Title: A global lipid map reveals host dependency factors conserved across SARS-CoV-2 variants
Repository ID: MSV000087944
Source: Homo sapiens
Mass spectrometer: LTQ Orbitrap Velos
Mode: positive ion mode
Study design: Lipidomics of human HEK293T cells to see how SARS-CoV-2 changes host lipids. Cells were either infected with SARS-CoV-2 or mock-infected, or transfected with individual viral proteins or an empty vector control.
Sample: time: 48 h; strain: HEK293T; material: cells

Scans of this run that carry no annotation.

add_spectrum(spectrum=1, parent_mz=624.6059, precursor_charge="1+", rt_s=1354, mz_values=np.array([269.2794,339.3835,456.3757,548.6897,565.3466,566.5058,567.6696,568.4686,588.6738,606.6021]), intensity_values=np.array([13,16,11,100,14,87,27,18,12,35]))

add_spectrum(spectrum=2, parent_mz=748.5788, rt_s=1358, mz_values=np.array([184.0137,605.5839,606.6125,607.5854]), intensity_values=np.array([13,8,14,100]))

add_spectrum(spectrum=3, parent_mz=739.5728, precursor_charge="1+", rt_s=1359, mz_values=np.array([236.2917,264.2919,265.2966,400.3319,558.5653,559.6299,576.6848,577.6525,695.5656,696.5876]), intensity_values=np.array([6,35,10,9,38,24,16,12,100,73]))

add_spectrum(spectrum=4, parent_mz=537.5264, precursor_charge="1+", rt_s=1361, mz_values=np.array([141.1705,155.1976,169.1174,225.2791,239.2669,263.2716,281.3204,282.3121,297.3053,519.3395]), intensity_values=np.array([16,15,14,19,16,19,100,13,29,15]))

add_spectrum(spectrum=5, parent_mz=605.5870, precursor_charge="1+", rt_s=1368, mz_values=np.array([265.2784,299.2845,341.4193,345.3654,346.3816,570.0208,570.6340,588.0184,588.6223]), intensity_values=np.array([5,71,14,4,61,12,100,15,65]))

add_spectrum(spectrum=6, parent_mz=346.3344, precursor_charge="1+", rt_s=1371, mz_values=np.array([81.0221,95.1017,111.1475,121.0961,135.1685,149.1641,163.1753,254.3039,271.3169,272.3137]), intensity_values=np.array([7,10,9,23,19,14,7,54,19,100]))

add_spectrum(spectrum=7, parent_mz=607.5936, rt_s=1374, mz_values=np.array([299.2640,300.2551,301.2972,347.3769,348.4272,495.2763,551.3235,572.6060,589.6511,590.6022]), intensity_values=np.array([12,17,12,14,18,15,100,63,16,47]))

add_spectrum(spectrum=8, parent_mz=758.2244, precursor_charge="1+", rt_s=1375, mz_values=np.array([149.0457,167.0563,221.0855,225.0441,239.0963,281.0526,299.0633,355.0718,359.0303,415.0388]), intensity_values=np.array([44,27,28,31,28,33,100,39,75,47]))

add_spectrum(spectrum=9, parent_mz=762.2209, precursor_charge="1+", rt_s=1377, mz_values=np.array([281.0801,282.0661,283.0446,284.0461,431.1113,432.1215,433.1097,505.1407,506.1323,507.0989]), intensity_values=np.array([81,58,100,31,56,31,31,81,49,73]))

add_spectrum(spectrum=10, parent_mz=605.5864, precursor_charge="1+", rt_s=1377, mz_values=np.array([264.2797,267.3064,282.3258,299.2550,341.4105,346.3843,570.5570,587.6628,588.5955]), intensity_values=np.array([21,5,5,69,7,74,100,38,72]))

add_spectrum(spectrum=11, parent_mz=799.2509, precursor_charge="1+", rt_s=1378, mz_values=np.array([184.0674,185.1452,658.7133,739.5580,740.6232]), intensity_values=np.array([100,9,18,5,15]))

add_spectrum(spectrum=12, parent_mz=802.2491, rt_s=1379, mz_values=np.array([184.0747,185.1687,414.3715,661.6745,679.6915,758.6273,759.5900]), intensity_values=np.array([100,6,7,12,6,4,79]))

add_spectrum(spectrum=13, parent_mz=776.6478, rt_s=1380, mz_values=np.array([184.0421,185.0215,186.0319,414.2455,635.5590,733.5001]), intensity_values=np.array([100,18,5,5,7,53]))

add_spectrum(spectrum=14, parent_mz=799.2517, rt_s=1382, mz_values=np.array([184.0765,558.4727,657.6785,738.6887,739.6441,740.6439]), intensity_values=np.array([75,7,16,16,100,18]))

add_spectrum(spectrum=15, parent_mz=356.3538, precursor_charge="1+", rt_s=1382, mz_values=np.array([102.0880,255.1785,264.8516,267.2586,268.1271,276.9862,285.1248,337.3222,356.3564]), intensity_values=np.array([9,8,5,64,23,10,3,26,100]))

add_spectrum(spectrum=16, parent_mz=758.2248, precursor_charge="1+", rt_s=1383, mz_values=np.array([149.0457,167.0564,221.0855,225.0440,239.0962,281.0525,299.0633,355.0716,359.0303,415.0386]), intensity_values=np.array([46,28,26,28,26,34,100,38,75,46]))

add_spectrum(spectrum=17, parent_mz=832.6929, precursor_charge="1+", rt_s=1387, mz_values=np.array([102.1289,184.0742,415.3217,603.9666,625.9645,643.5308,691.5709,735.7597,774.5420,830.6216]), intensity_values=np.array([11,100,15,7,7,7,8,9,79,8]))

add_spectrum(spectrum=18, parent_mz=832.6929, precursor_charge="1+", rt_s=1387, mz_values=np.array([184.1366,647.7003,689.5477,691.7371,730.4144,731.5742,773.4846,774.8170,789.7318,814.5791]), intensity_values=np.array([11,47,13,33,21,76,16,100,27,14]))

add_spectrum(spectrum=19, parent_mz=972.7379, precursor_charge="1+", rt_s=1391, mz_values=np.array([630.7463,704.3157,810.8526,924.6135,954.7616,972.7315]), intensity_values=np.array([23,6,4,8,100,71]))

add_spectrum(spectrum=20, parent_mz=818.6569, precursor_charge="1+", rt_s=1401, mz_values=np.array([183.9997,185.0110]), intensity_values=np.array([100,15]))

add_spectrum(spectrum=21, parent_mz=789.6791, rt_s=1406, mz_values=np.array([184.0367,185.0276,186.0076,770.6351,771.7861]), intensity_values=np.array([100,18,5,9,11]))

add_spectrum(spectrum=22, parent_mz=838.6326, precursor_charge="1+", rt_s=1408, mz_values=np.array([146.9824,633.5842,653.6063,654.6097,655.5640,778.6021,779.5580,838.6348]), intensity_values=np.array([100,41,6,21,55,9,19,7]))

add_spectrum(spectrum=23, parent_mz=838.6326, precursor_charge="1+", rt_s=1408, mz_values=np.array([655.7139,778.7756,779.9038]), intensity_values=np.array([14,22,100]))

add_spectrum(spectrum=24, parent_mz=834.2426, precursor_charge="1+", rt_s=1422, mz_values=np.array([149.0457,167.0563,221.0855,239.0963,285.0109,299.0632,355.0718,356.0723,357.0696,359.0300]), intensity_values=np.array([45,31,44,47,32,66,100,53,60,33]))

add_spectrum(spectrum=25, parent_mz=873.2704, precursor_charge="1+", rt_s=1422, mz_values=np.array([120.9667,146.9828,164.0090,184.0743,423.3878,709.6163,710.6182,731.5974,732.5998,829.5642]), intensity_values=np.array([45,10,76,8,9,31,18,100,38,14]))

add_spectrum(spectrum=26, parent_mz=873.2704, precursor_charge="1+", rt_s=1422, mz_values=np.array([687.7809,731.6715,732.7341,788.6837,790.7428,813.7861,814.6824,829.0228,829.6641,830.6302]), intensity_values=np.array([11,100,53,9,8,29,18,20,98,61]))

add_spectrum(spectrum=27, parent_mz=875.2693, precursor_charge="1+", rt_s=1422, mz_values=np.array([184.0434,550.4456,689.7867,728.5388,733.6653,790.4711,815.7327,816.7177,831.6222,856.6455]), intensity_values=np.array([53,19,100,10,22,12,80,41,39,15]))

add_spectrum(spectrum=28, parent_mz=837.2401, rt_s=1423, mz_values=np.array([299.0636,301.0606,355.0714,356.0721,357.0695,358.0697,359.0667,653.6068,777.5973,778.6102]), intensity_values=np.array([33,44,41,49,100,68,34,64,78,50]))

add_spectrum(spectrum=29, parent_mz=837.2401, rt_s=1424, mz_values=np.array([281.0782,282.0979,283.0718,355.2013,356.1436,357.1137,358.1217,359.1182,777.5983,778.6763]), intensity_values=np.array([11,12,16,31,36,62,49,22,100,87]))

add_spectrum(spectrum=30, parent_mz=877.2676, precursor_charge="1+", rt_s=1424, mz_values=np.array([184.1162,691.5865,735.6508,736.7679,775.6560,790.7733,817.7319,818.8085,858.9022,859.8541]), intensity_values=np.array([27,23,100,44,20,25,57,73,12,19]))
